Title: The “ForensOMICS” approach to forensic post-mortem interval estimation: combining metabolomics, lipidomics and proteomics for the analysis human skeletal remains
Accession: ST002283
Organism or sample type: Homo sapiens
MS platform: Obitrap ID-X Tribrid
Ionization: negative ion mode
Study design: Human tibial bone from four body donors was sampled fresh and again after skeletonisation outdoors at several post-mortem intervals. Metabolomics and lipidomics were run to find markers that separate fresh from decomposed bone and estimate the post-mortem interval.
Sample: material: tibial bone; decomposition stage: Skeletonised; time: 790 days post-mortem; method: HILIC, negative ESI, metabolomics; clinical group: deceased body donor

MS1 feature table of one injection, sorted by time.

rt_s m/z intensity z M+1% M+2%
444 549.487 7.8e4 1 44 -
444 584.479 7.0e4 - - -
444 1001.560 6.5e4 1 56 -
444 1175.821 4.0e4 1 79 -
444 748.429 3.2e4 - - -
444 757.559 2.2e4 - - -
444 1191.808 2.9e4 1 84 94
444 882.576 2.5e4 - - -
444 769.447 2.3e4 - - -
446 587.502 5.7e4 - - -
446 1047.543 5.7e4 - - -
446 801.562 4.1e4 - - -
446 673.391 3.2e4 - - -
446 377.294 2.5e4 - - -
446 765.570 1.0e5 1 47 35
446 905.551 7.4e4 1 57 -
446 833.553 5.8e4 1 77 -
446 1042.528 3.1e4 - - -
446 1115.530 2.8e4 - - -
446 1037.514 2.5e4 - - -
447 827.558 4.2e4 1 55 -
447 792.584 3.2e4 - - -
448 613.518 1.2e5 1 41 -
448 979.555 1.0e5 1 54 19
448 973.538 5.4e4 1 66 -
448 902.745 4.9e4 1 58 -
448 805.577 4.4e4 - - -
448 901.540 3.8e4 - - -
448 1109.513 3.8e4 1 47 -
448 1048.546 3.3e4 - - -
448 969.525 3.2e4 - - -
448 1177.499 2.7e4 - - -
448 715.571 7.1e4 1 38 -
448 535.384 4.7e4 - - -
448 463.326 4.1e4 - - -
448 1183.517 3.1e4 - - -
448 835.551 2.8e4 - - -
448 860.571 2.7e4 - - -
449 804.573 9.4e4 - - -
449 484.328 4.3e4 - - -
449 1041.525 4.1e4 - - -
449 718.363 2.5e4 - - -
449 556.377 2.5e4 - - -
449 790.474 2.2e4 - - -
450 605.476 4.1e4 1 39 -
450 739.535 2.7e4 - - -
450 636.822 2.6e4 - - -
451 687.542 2.9e4 - - -
451 553.329 2.2e4 - - -
452 536.392 4.6e4 1 36 -
452 439.282 9.1e4 - - -
452 827.626 8.0e4 1 70 -
452 517.298 7.4e4 - - -
452 376.902 3.4e4 - - -
452 898.576 3.2e4 - - -
452 776.812 2.7e4 - - -
452 788.586 2.7e4 - - -
452 880.661 2.4e4 - - -
453 892.615 4.8e4 - - -
453 512.877 3.0e4 - - -
453 756.462 2.6e4 - - -
453 867.632 2.4e4 - - -
453 506.860 2.9e4 - - -
454 483.326 1.2e5 - - -
454 869.596 6.5e4 1 45 -
454 690.505 3.4e4 - - -
454 518.300 2.7e4 - - -
454 583.388 2.3e4 - - -
454 886.748 2.3e4 - - -
455 784.578 3.4e4 - - -
455 778.461 2.9e4 - - -
455 560.479 2.8e4 - - -
455 377.294 2.6e4 - - -
455 725.605 2.3e4 - - -
455 1116.257 9.3e4 1 102 92
455 810.950 6.1e4 2 89 -
455 570.508 4.5e4 1 58 -
456 1091.238 1.1e5 1 103 54
456 1089.238 9.4e4 1 102 -
456 1167.254 3.4e4 1 78 92
456 580.864 2.3e4 - - -
456 777.960 6.1e4 - - -
457 440.284 3.6e4 - - -
457 853.641 8.8e4 1 56 28
457 747.427 5.5e4 - - -
457 886.460 3.2e4 - - -
457 887.462 3.2e4 - - -
457 491.399 3.0e4 - - -
457 913.602 2.7e4 - - -
457 912.603 2.5e4 - - -
458 844.413 5.6e4 1 62 37
458 633.494 5.2e4 - - -
458 798.424 5.1e4 1 48 -
458 722.406 4.1e4 - - -
458 874.611 3.0e4 - - -
458 841.566 2.6e4 - - -
458 784.509 2.5e4 - - -
459 572.850 7.5e4 - - -
459 570.844 2.7e4 - - -
459 582.820 2.3e4 - - -
459 504.863 8.4e4 - - -
459 720.408 8.2e4 - - -
459 755.351 3.8e4 - - -
459 702.807 3.0e4 - - -
460 847.603 1.1e5 1 59 -
460 601.523 6.6e4 - - -
460 754.547 5.4e4 - - -
460 698.583 3.8e4 1 47 -
460 421.278 3.7e4 - - -
460 877.550 3.6e4 1 80 -
460 797.398 3.4e4 - - -
460 441.279 3.4e4 - - -
460 764.453 3.1e4 - - -
460 560.347 1.0e5 - - -
460 570.464 7.0e4 1 44 -
460 412.121 6.0e4 - - -
460 873.608 5.5e4 - - -
460 617.509 5.4e4 - - -
460 831.559 5.1e4 - - -
460 597.483 4.7e4 - - -
460 840.470 3.2e4 - - -
460 752.409 2.6e4 - - -
461 742.537 5.5e4 1 36 -
461 621.471 4.8e4 1 56 -
461 707.593 4.4e4 - - -
461 628.872 2.9e4 - - -
462 620.462 3.8e4 - - -
462 526.867 3.3e4 - - -
462 462.878 3.3e4 - - -
462 583.214 2.8e4 - - -
462 394.890 2.5e4 - - -
463 713.470 8.3e4 - - -
463 783.575 6.4e4 - - -
463 643.375 6.3e4 - - -
463 608.503 5.1e4 - - -
463 620.536 4.2e4 - - -
463 641.471 4.2e4 - - -
463 837.615 3.9e4 - - -
463 583.883 3.1e4 - - -
463 706.817 2.9e4 - - -
463 664.416 2.8e4 - - -
463 1032.718 2.6e4 - - -
463 1114.998 4.9e4 - - -
463 854.826 3.0e4 - - -
464 690.532 8.6e4 - - -
464 649.489 8.4e4 - - -
464 830.685 7.8e4 1 84 -
464 734.521 4.7e4 1 65 -
464 792.428 3.3e4 - - -
464 702.467 3.3e4 - - -
464 848.811 3.0e4 - - -
464 469.127 2.5e4 - - -
464 688.390 1.1e5 - - -
464 640.466 1.1e5 - - -
464 708.454 5.6e4 - - -
464 786.840 4.7e4 - - -
464 1138.010 4.4e4 - - -
464 487.378 3.9e4 - - -
464 790.404 3.2e4 - - -
464 536.882 2.9e4 - - -
464 390.873 2.6e4 - - -
464 714.414 2.4e4 - - -
465 772.592 1.1e5 1 40 -
465 579.546 9.6e4 - - -
465 718.853 7.6e4 - - -
465 719.486 6.3e4 - - -
465 576.370 5.3e4 - - -
465 568.628 5.2e4 - - -
465 642.466 4.0e4 - - -
465 724.440 3.6e4 - - -
465 735.649 2.6e4 - - -
465 654.437 2.4e4 - - -
465 650.866 1.2e5 - - -
465 619.430 8.0e4 - - -
465 645.548 7.0e4 - - -
465 612.518 4.5e4 - - -
465 727.387 4.1e4 - - -
465 701.495 3.5e4 - - -
465 638.830 3.5e4 - - -
465 624.522 3.1e4 - - -
465 712.532 2.7e4 - - -
465 532.863 2.5e4 - - -
466 644.849 1.0e5 - - -
466 384.872 4.9e4 - - -
466 762.563 2.6e4 - - -
466 642.836 2.5e4 - - -
466 712.836 6.4e4 - - -
466 845.597 6.4e4 1 64 -
466 780.823 4.7e4 - - -
466 376.902 2.6e4 - - -
466 463.894 2.2e4 - - -
467 634.516 6.8e4 1 54 -
467 570.509 4.4e4 - - -
467 370.885 4.4e4 - - -
467 912.603 4.3e4 1 68 -
467 636.822 2.9e4 - - -
467 453.924 2.8e4 - - -
467 385.937 2.6e4 - - -
467 690.389 2.5e4 - - -
467 562.821 2.3e4 - - -
